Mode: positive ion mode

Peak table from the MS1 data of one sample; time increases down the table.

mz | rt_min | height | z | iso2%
159.969 | 15.18 | 6.1e0 | - | -
245.879 | 15.19 | 4.5e1 | - | -
101.010 | 15.19 | 4.3e1 | - | -
580.569 | 15.19 | 3.6e1 | - | -
484.486 | 15.19 | 1.7e1 | - | -
113.518 | 15.19 | 1.7e1 | - | -
578.555 | 15.20 | 3.9e1 | - | -
522.499 | 15.20 | 3.6e1 | - | -
562.524 | 15.20 | 2.7e1 | 1 | -
715.190 | 15.20 | 2.4e1 | - | -
465.265 | 15.20 | 1.7e1 | - | -
101.070 | 15.20 | 5.0e1 | - | -
634.629 | 15.20 | 2.7e1 | - | -
526.532 | 15.20 | 2.7e1 | - | -
639.666 | 15.20 | 8.1e0 | - | -
606.602 | 15.21 | 3.0e1 | - | -
615.416 | 15.21 | 1.1e1 | - | -
165.988 | 15.22 | 4.8e1 | - | -
524.509 | 15.22 | 3.6e1 | - | -
114.016 | 15.22 | 3.0e1 | - | -
572.511 | 15.22 | 2.0e1 | - | -
467.272 | 15.22 | 1.9e1 | - | -
508.272 | 15.22 | 1.8e1 | - | -
466.430 | 15.22 | 1.4e1 | - | -
649.641 | 15.22 | 1.2e1 | - | -
495.451 | 15.22 | 1.2e1 | - | -
142.990 | 15.23 | 4.0e1 | - | -
564.540 | 15.23 | 3.3e1 | - | -
540.531 | 15.23 | 2.6e1 | - | -
100.959 | 15.23 | 2.1e1 | - | -
664.660 | 15.23 | 1.9e1 | - | -
125.970 | 15.23 | 1.3e1 | - | -
862.483 | 15.23 | 7.1e0 | - | -
520.478 | 15.24 | 3.7e1 | - | -
576.536 | 15.24 | 3.0e1 | - | -
554.563 | 15.24 | 2.9e1 | - | -
624.632 | 15.24 | 2.6e1 | - | -
602.572 | 15.24 | 2.3e1 | - | -
551.526 | 15.24 | 2.2e1 | - | -
385.297 | 15.24 | 2.1e1 | - | -
670.623 | 15.24 | 1.4e1 | - | -
510.493 | 15.25 | 3.4e1 | - | -
494.798 | 15.25 | 3.0e1 | - | -
520.488 | 15.25 | 2.6e1 | - | -
103.961 | 15.25 | 1.8e1 | - | -
558.493 | 15.25 | 1.7e1 | - | -
650.636 | 15.25 | 1.6e1 | - | -
509.493 | 15.25 | 1.4e1 | - | -
101.968 | 15.25 | 1.4e1 | - | -
661.634 | 15.25 | 1.3e1 | - | -
640.568 | 15.25 | 1.1e1 | - | -
468.468 | 15.25 | 1.0e1 | - | -
506.463 | 15.25 | 2.2e1 | - | -
644.613 | 15.25 | 1.9e1 | - | -
562.530 | 15.26 | 3.8e1 | - | -
536.519 | 15.26 | 3.4e1 | - | -
578.563 | 15.26 | 3.1e1 | - | -
568.583 | 15.26 | 2.7e1 | - | -
256.916 | 15.26 | 2.4e1 | - | -
156.988 | 15.26 | 2.2e1 | - | -
165.993 | 15.27 | 4.6e1 | - | -
101.507 | 15.27 | 4.0e1 | - | -
284.909 | 15.27 | 3.9e1 | - | -
183.964 | 15.27 | 1.4e1 | - | -
623.612 | 15.28 | 2.4e1 | - | -
621.598 | 15.28 | 2.0e1 | - | -
715.174 | 15.28 | 1.6e1 | - | -
544.472 | 15.28 | 1.5e1 | - | -
702.706 | 15.28 | 1.5e1 | - | -
611.612 | 15.28 | 1.2e1 | - | -
146.984 | 15.29 | 2.9e1 | - | -
117.961 | 15.29 | 2.3e1 | - | -
313.904 | 15.29 | 2.1e1 | - | -
644.601 | 15.29 | 1.8e1 | - | -
861.492 | 15.30 | 1.7e1 | - | -
553.539 | 15.30 | 1.6e1 | - | -
493.458 | 15.30 | 1.2e1 | - | -
138.975 | 15.31 | 3.3e1 | - | -
634.615 | 15.31 | 3.1e1 | 1 | -
124.964 | 15.31 | 1.5e1 | - | -
201.976 | 15.31 | 1.3e1 | - | -
102.088 | 15.31 | 1.3e1 | - | -
588.528 | 15.31 | 2.6e1 | - | -
188.978 | 15.31 | 1.3e1 | - | -
508.483 | 15.32 | 2.9e1 | - | -
338.337 | 15.32 | 2.8e1 | - | -
624.624 | 15.32 | 2.5e1 | - | -
674.645 | 15.32 | 1.8e1 | - | -
595.598 | 15.32 | 1.7e1 | - | -
125.974 | 15.32 | 1.7e1 | - | -
147.950 | 15.33 | 1.0e1 | - | -
111.699 | 15.33 | 9.1e0 | - | -
163.991 | 15.33 | 9.1e0 | - | -
633.616 | 15.34 | 1.7e1 | - | -
657.600 | 15.34 | 1.1e1 | - | -
703.667 | 15.34 | 7.6e0 | - | -
538.522 | 15.35 | 3.7e1 | - | -
582.586 | 15.35 | 2.7e1 | - | -
704.711 | 15.35 | 1.4e1 | - | -
620.606 | 15.36 | 3.8e1 | - | -
